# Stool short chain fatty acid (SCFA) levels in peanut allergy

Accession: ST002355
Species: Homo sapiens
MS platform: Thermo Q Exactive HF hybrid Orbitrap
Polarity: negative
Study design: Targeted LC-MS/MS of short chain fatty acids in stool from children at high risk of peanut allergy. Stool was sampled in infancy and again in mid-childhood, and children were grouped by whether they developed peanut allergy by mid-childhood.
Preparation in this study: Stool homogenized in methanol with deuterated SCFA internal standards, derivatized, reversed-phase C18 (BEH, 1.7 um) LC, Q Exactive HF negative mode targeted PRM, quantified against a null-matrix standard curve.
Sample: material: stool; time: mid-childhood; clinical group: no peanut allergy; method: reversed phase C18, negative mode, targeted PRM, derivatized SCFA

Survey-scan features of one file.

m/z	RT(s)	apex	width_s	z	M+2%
182.8958	353	5.3e3	62	-	-
219.9307	353	5.3e3	6	-	-
159.8857	353	5.1e3	1	-	-
291.8649	354	8.9e3	28	-	-
174.9963	354	7.5e3	2	-	-
318.8747	354	4.4e3	1	-	-
280.9192	354	3.9e3	2	-	-
287.9126	354	5.3e3	23	-	-
410.8122	354	3.6e3	2	-	-
302.0451	354	9.6e3	3	-	-
157.8714	354	1.1e4	12	-	-
229.9368	354	5.3e3	58	-	-
303.9373	354	3.9e3	7	-	-
199.9206	355	1.8e4	65	-	-
166.9258	355	8.8e3	6	-	-
278.9213	355	5.8e3	54	-	-
283.9291	355	4.0e3	9	-	-
365.8887	355	6.2e3	6	-	-
200.9856	355	3.7e3	3	-	-
366.0916	355	3.6e3	3	-	-
240.9105	355	1.0e4	63	-	-
316.8745	355	3.8e3	10	-	-
218.9629	355	3.8e3	2	-	-
247.9234	355	1.7e4	67	-	-
321.9034	355	9.3e3	66	-	-
244.9599	355	4.6e3	28	-	-
324.9424	355	4.1e3	5	-	-
318.9518	355	3.6e3	2	-	-
292.1051	356	5.7e3	6	-	-
197.1245	356	5.2e3	3	-	-
276.9220	356	5.2e3	6	-	-
316.8872	356	4.3e3	15	-	-
231.8708	356	3.7e3	2	-	-
158.8921	356	5.9e3	58	-	-
181.0152	356	5.7e3	7	-	-
171.0191	356	4.3e3	9	-	-
385.8676	356	4.2e3	6	-	-
160.9817	356	3.8e3	4	-	-
320.8861	356	4.5e3	28	-	-
244.1540	356	4.0e3	4	-	-
201.0761	356	3.8e3	4	-	-
186.8872	357	5.1e3	51	-	-
354.8957	357	4.8e3	4	-	-
294.9851	357	4.8e3	12	-	-
170.8323	357	4.6e3	2	-	-
277.0940	357	4.4e3	1	-	-
286.9697	357	4.2e3	6	-	-
295.9050	357	3.7e3	1	-	-
265.9105	357	2.5e4	65	-	-
246.9361	357	7.1e3	63	-	-
356.8877	357	4.5e3	61	-	-
389.8913	357	4.4e3	11	-	-
319.8875	358	4.2e3	8	-	-
196.9432	358	3.7e3	2	-	-
387.8752	358	5.7e3	46	-	-
207.8361	358	1.4e4	61	-	-
346.1155	358	5.3e3	5	-	-
321.9114	358	4.7e3	25	-	-
333.9293	358	3.9e3	5	-	-
208.9603	358	3.6e3	8	-	-
166.9258	358	9.1e3	49	-	-
341.0889	358	4.1e3	3	-	-
462.2470	358	4.1e3	2	-	-
200.9968	359	1.5e4	4	-	-
416.2416	359	1.2e4	3	-	-
159.8683	359	3.7e3	5	-	-
189.1316	359	8.2e3	3	-	-
291.0735	359	5.7e3	2	-	-
315.8637	359	4.7e3	11	-	-
194.9458	359	4.7e3	14	-	-
190.9039	359	3.8e3	21	-	-
301.9181	359	1.5e4	66	-	-
343.8934	359	5.6e3	16	-	-
239.1284	359	3.9e3	6	-	-
336.8906	359	3.7e3	6	-	-
191.9310	360	6.1e3	5	-	-
226.9000	360	4.3e3	18	-	-
399.9196	360	1.4e4	65	-	-
150.9458	360	5.4e3	24	-	-
180.9225	360	5.3e3	4	-	-
341.9054	360	4.3e3	49	-	-
155.9304	360	4.1e3	9	-	-
430.9282	360	4.0e3	10	-	-
162.9815	360	3.6e3	3	-	-
174.9958	361	7.5e3	6	-	-
191.9287	361	5.2e3	15	-	-
336.0813	361	4.7e3	59	-	-
288.9530	361	4.1e3	2	-	-
249.9184	361	4.0e3	3	-	-
207.9754	361	3.7e3	7	-	-
311.8518	361	3.6e3	6	-	-
293.1255	361	1.1e4	3	-	-
407.1183	361	6.1e3	2	-	-
218.9338	361	4.3e3	3	-	-
190.0138	361	5.2e3	1	-	-
164.9280	361	7.9e3	2	-	-
411.8546	361	5.3e3	62	-	-
377.8437	361	4.6e3	6	-	-
224.8030	362	4.3e3	5	-	-
172.9362	362	4.2e3	7	-	-
